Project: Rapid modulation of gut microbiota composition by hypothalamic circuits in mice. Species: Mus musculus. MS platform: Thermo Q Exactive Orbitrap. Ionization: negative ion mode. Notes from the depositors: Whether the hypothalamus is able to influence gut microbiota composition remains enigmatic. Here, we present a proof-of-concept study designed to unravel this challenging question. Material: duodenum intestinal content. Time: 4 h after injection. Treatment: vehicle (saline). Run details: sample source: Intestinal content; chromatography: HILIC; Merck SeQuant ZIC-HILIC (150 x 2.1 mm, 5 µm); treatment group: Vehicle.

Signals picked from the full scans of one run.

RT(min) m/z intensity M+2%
7.61 157.8728 4.2e4 -
7.61 300.9525 4.0e4 -
7.66 413.2770 1.5e5 -
7.66 155.8752 1.1e5 -
7.66 126.0209 6.4e4 -
7.66 183.0549 4.2e4 -
7.66 159.0317 3.9e4 -
7.72 204.1247 5.1e5 -
7.72 136.8644 4.6e5 -
7.72 315.0848 2.9e5 -
7.72 84.0096 6.7e4 -
7.72 94.0053 5.1e4 -
7.77 87.0092 6.6e5 -
7.77 690.3190 5.9e5 -
7.77 494.3249 4.1e5 -
7.77 295.6089 3.8e5 -
7.77 210.9837 3.0e5 -
7.77 127.0050 1.2e5 -
7.77 282.0545 1.1e5 -
7.77 101.0254 1.0e5 -
7.77 121.0307 9.6e4 -
7.77 138.8613 9.0e4 -
7.77 191.9947 8.9e4 -
7.77 243.0114 7.7e4 -
7.77 154.9997 6.7e4 -
7.77 206.0464 6.2e4 -
7.83 304.9650 5.0e5 -
7.83 91.9905 4.1e5 -
7.83 674.3250 3.6e5 -
7.83 338.9263 2.8e5 -
7.83 276.0360 2.1e5 -
7.83 113.0257 2.0e5 -
7.83 336.9291 2.0e5 -
7.83 355.0096 2.0e5 -
7.83 116.0366 8.6e4 -
7.83 88.0045 5.9e4 -
7.88 571.2895 7.3e5 -
7.88 438.2625 7.3e5 -
7.88 243.0622 6.3e5 -
7.88 266.0879 5.7e5 -
7.88 494.3612 5.2e5 -
7.88 350.1509 2.8e5 -
7.88 175.0858 1.9e5 -
7.88 321.0464 1.8e5 -
7.88 232.9319 9.4e4 -
7.88 312.0950 9.1e4 -
7.88 166.0157 7.5e4 -
7.88 193.0362 6.0e4 -
7.93 399.2619 4.0e5 -
7.93 204.0308 3.7e5 -
7.93 245.9843 2.6e5 -
7.93 82.9723 2.6e5 -
7.93 207.0517 2.1e5 -
7.93 273.0201 1.5e5 -
7.93 146.9398 1.3e5 -
7.93 197.0131 1.3e5 -
7.99 195.0517 7.3e5 -
7.99 68.9958 7.2e5 -
7.99 190.9293 3.8e5 -
7.99 510.3294 3.3e5 -
7.99 182.9828 3.0e5 -
7.99 90.9815 2.8e5 -
7.99 149.0466 2.6e5 -
7.99 326.2086 2.5e5 -
7.99 443.2872 1.6e5 -
7.99 315.2119 1.4e5 -
7.99 431.2309 1.2e5 -
7.99 218.9652 7.6e4 -
7.99 279.2327 6.6e4 -
7.99 513.2715 5.6e4 -
7.99 114.9911 5.5e4 -
8.04 155.0109 3.8e5 -
8.04 94.9726 4.7e4 -
8.10 82.9613 6.9e5 -
8.10 850.5638 6.0e5 -
8.10 125.9921 2.1e5 -
8.10 64.9702 1.6e5 -
8.10 471.2820 1.2e5 -
8.10 435.2748 3.1e4 -
8.16 411.2614 3.9e5 -
8.16 334.1773 3.7e5 -
8.16 542.3183 2.2e5 -
8.16 150.0240 2.2e5 -
8.16 158.0581 2.3e4 -
8.21 385.2457 5.1e5 -
8.21 348.1932 1.0e5 -
8.27 524.2985 5.7e5 -
8.27 179.0571 5.6e5 -
8.27 225.0620 5.4e5 -
8.27 456.2826 3.1e5 -
8.27 346.1987 1.9e5 -
8.27 800.5465 1.7e5 -
8.27 470.2985 1.3e5 -
8.27 455.2506 5.9e4 -
8.27 143.0361 3.2e4 -
8.32 358.1985 6.5e5 -
8.32 441.2717 3.5e5 -
8.32 526.3241 2.6e5 -
8.32 429.2720 2.1e5 -
8.32 378.2037 1.2e5 -
8.32 406.1981 9.9e4 -
8.32 816.5768 5.5e4 -
8.38 293.1504 5.0e5 -
8.38 629.3529 4.1e5 -
8.38 813.4736 4.0e5 -
8.38 213.1250 3.6e5 -
8.38 184.0753 2.6e5 -
8.38 332.1648 2.4e5 -
8.38 188.0936 1.9e5 -
8.38 211.0939 9.9e4 -
8.38 238.1297 7.5e4 -
8.38 776.5467 7.0e4 -
8.38 186.0725 6.6e4 -
8.43 571.3455 3.2e5 -
8.43 334.1772 2.8e5 -
8.43 144.1041 2.6e5 -
8.43 778.5629 2.1e5 -
8.43 502.2668 1.2e5 -
8.43 94.0121 3.9e4 -
8.43 195.1009 3.6e4 -
8.43 204.1247 2.7e4 -
8.48 295.6090 4.2e5 -
8.48 372.2144 3.4e5 -
8.48 440.2512 3.1e5 -
8.48 528.2816 3.1e5 -
8.48 135.0464 2.5e5 -
8.48 592.2257 1.3e5 -
8.48 833.6073 7.6e4 -
8.54 427.2562 7.6e5 -
8.54 344.1830 7.0e5 -
8.54 381.1451 6.9e5 -
8.54 415.2199 6.2e5 -
8.54 248.1144 5.1e5 -
8.54 486.2929 4.8e5 -
8.54 461.2405 4.1e5 -
8.54 403.2022 3.7e5 -
8.54 527.3187 3.7e5 -
8.54 261.1241 3.5e5 -
8.54 544.2780 3.1e5 -
8.54 362.1754 2.9e5 -
8.54 137.1057 2.7e5 -
8.54 237.0255 2.6e5 -
8.54 475.2195 2.5e5 -
8.54 439.1790 2.5e5 -
8.54 356.1231 2.4e5 -
8.54 298.1771 2.3e5 -
8.54 500.3088 2.1e5 -
8.54 276.0175 1.5e5 -
8.54 532.2795 1.4e5 -
8.54 312.1928 1.2e5 -
8.54 101.0255 1.2e5 -
8.54 463.2326 9.6e4 -
8.54 220.0830 6.5e4 -
8.54 392.1831 5.7e4 -
8.54 597.3613 4.7e4 -
8.59 407.2064 7.5e5 -
8.59 322.1540 7.4e5 -
8.59 211.0289 6.9e5 -
8.59 383.2300 6.9e5 -
8.59 434.2259 6.8e5 -
8.59 140.9873 5.8e5 -
8.59 420.2100 4.6e5 -
8.59 145.0154 4.1e5 -
8.59 415.2563 4.0e5 -
8.59 451.2330 3.5e5 -
8.59 129.0207 3.2e5 -
8.59 147.0310 2.8e5 -
8.59 272.0621 2.7e5 -
8.59 135.9722 2.7e5 -
8.59 409.2037 2.6e5 -
8.59 99.0096 2.6e5 -
8.59 324.1510 2.5e5 -
8.59 170.9979 2.4e5 -
8.59 227.1406 2.3e5 -
8.59 152.9874 2.3e5 -
8.59 478.2525 2.3e5 -
8.59 191.0204 2.2e5 -
8.59 512.2679 2.1e5 -
8.59 266.0878 2.0e5 -
8.59 456.2821 1.9e5 -
8.59 454.2669 1.8e5 -
8.59 236.0051 1.6e5 -
8.59 528.3027 1.6e5 -
8.59 187.9425 1.5e5 -
8.59 197.0131 1.5e5 -
8.59 232.9317 1.4e5 -
8.59 453.2298 1.2e5 -
8.59 144.9930 1.2e5 -
8.59 557.3312 1.1e5 -
8.59 111.0101 1.1e5 -
8.59 447.2275 9.8e4 -
8.59 161.0466 9.4e4 -
8.59 398.1527 8.6e4 -
8.59 103.0048 7.6e4 -
8.59 229.9374 7.2e4 -
8.59 154.9998 5.2e4 -
8.59 82.9466 5.1e4 -
8.59 128.9610 4.7e4 -
8.59 122.0260 4.6e4 -
8.59 96.9611 4.4e4 -
